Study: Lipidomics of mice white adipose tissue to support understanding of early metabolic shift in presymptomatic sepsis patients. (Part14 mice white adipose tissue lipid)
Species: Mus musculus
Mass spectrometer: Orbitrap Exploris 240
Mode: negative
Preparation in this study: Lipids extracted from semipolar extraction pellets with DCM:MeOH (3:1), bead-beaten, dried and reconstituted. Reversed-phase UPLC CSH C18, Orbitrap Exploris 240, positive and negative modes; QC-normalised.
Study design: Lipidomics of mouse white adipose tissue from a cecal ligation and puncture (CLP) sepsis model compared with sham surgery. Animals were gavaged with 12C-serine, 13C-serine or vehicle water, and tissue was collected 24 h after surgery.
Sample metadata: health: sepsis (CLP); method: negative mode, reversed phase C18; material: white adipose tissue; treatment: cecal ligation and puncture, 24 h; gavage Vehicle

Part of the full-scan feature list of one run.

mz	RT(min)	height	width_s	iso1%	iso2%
298.047	4.14	2.9e5	4	-	-
719.150	4.14	2.8e5	5	58	73
371.066	4.14	2.5e5	5	29	16
309.280	4.14	2.3e5	4	28	-
494.202	4.14	2.3e5	4	24	77
500.208	4.14	2.2e5	4	31	-
520.226	4.14	2.1e5	4	-	-
471.254	4.14	2.1e5	4	27	-
604.462	4.14	2.0e5	5	37	-
490.179	4.14	1.9e5	4	40	37
225.025	4.14	1.9e5	5	-	-
224.027	4.15	2.8e5	4	-	-
828.095	4.15	2.6e5	6	62	50
438.208	4.15	2.5e5	6	29	-
521.236	4.15	2.0e5	5	-	-
299.044	4.15	1.7e5	5	-	-
669.118	4.15	1.7e5	5	-	-
745.118	4.16	8.5e5	3	65	53
221.025	4.16	2.6e5	57	-	-
519.103	4.17	4.8e5	6	46	26
655.068	4.17	2.8e5	3	60	41
667.194	4.17	1.7e5	4	64	46
768.109	4.18	4.2e5	4	62	41
740.020	4.21	3.3e5	3	43	44
744.048	4.21	2.6e5	5	53	78
738.022	4.21	2.5e5	4	60	-
725.120	4.22	1.5e5	7	63	45
736.016	4.22	1.4e5	7	45	-
261.892	4.23	2.0e5	34	-	-
810.035	4.28	6.2e5	5	58	47
818.066	4.28	6.1e5	5	72	75
799.141	4.28	5.5e5	5	69	49
808.037	4.28	4.9e5	5	75	-
828.095	4.28	1.9e5	5	74	54
793.502	4.32	1.3e5	5	49	-
834.005	4.33	1.9e5	5	81	98
844.035	4.33	1.5e5	4	62	51
257.819	4.34	1.6e5	19	-	-
221.842	4.35	4.3e5	42	-	-
341.049	4.35	2.2e5	34	12	-
673.098	4.37	8.1e5	11	-	-
797.126	4.37	2.8e5	12	71	-
867.517	4.37	2.7e5	5	60	21
940.088	4.37	2.0e5	7	63	36
930.059	4.37	1.9e5	7	-	-
263.889	4.37	1.3e5	19	-	-
924.037	4.38	9.1e5	7	73	94
789.144	4.38	2.6e5	8	57	46
934.065	4.38	2.1e5	7	75	61
905.113	4.40	8.4e5	7	72	63
938.090	4.40	2.2e5	7	73	-
905.978	4.42	6.4e5	7	62	72
903.980	4.42	4.7e5	7	65	-
804.105	4.42	4.0e5	5	72	38
803.105	4.43	4.0e5	7	-	-
831.113	4.44	7.0e5	8	65	62
822.063	4.44	1.7e5	7	-	-
829.095	4.44	1.5e5	8	-	-
850.037	4.45	1.0e6	9	76	101
860.066	4.45	7.2e5	10	83	70
819.067	4.45	4.1e5	6	-	-
799.142	4.45	3.9e5	6	-	-
888.011	4.45	2.3e5	8	60	48
778.049	4.45	2.2e5	3	-	-
886.013	4.45	1.8e5	9	75	-
202.079	4.46	9.9e5	6	14	-
674.097	4.46	3.4e5	11	48	16
203.087	4.46	3.0e5	6	-	-
769.148	4.46	2.5e5	4	45	39
779.048	4.46	1.9e5	5	-	-
824.145	4.46	1.7e5	5	78	50
718.995	4.46	1.7e5	5	64	97
769.502	4.46	1.5e5	5	49	-
788.075	4.47	1.0e6	5	56	76
727.101	4.47	9.3e5	5	60	43
824.003	4.47	4.4e5	5	74	86
780.047	4.47	4.1e5	5	57	59
761.996	4.47	3.3e5	4	64	-
813.975	4.47	3.0e5	4	58	93
786.999	4.47	2.6e5	3	46	46
772.025	4.47	2.5e5	5	64	-
863.065	4.47	2.4e5	11	58	-
834.032	4.47	2.3e5	4	64	48
722.050	4.47	2.1e5	3	52	36
746.025	4.47	1.7e5	5	67	89
729.024	4.47	1.6e5	4	60	77
866.051	4.47	1.5e5	3	54	63
1098.200	4.47	1.4e5	3	81	-
1188.250	4.47	1.3e5	3	83	84
875.142	4.48	5.4e5	8	75	68
798.098	4.48	4.4e5	4	68	41
593.122	4.48	4.3e5	4	46	26
639.128	4.48	3.9e5	4	62	41
695.130	4.48	3.5e5	5	50	37
714.054	4.48	3.0e5	5	51	76
706.023	4.48	2.5e5	4	48	43
704.026	4.48	2.3e5	5	72	-
683.135	4.48	1.5e5	5	63	61
953.122	4.49	2.2e5	4	71	86
552.187	4.51	3.5e5	5	35	62
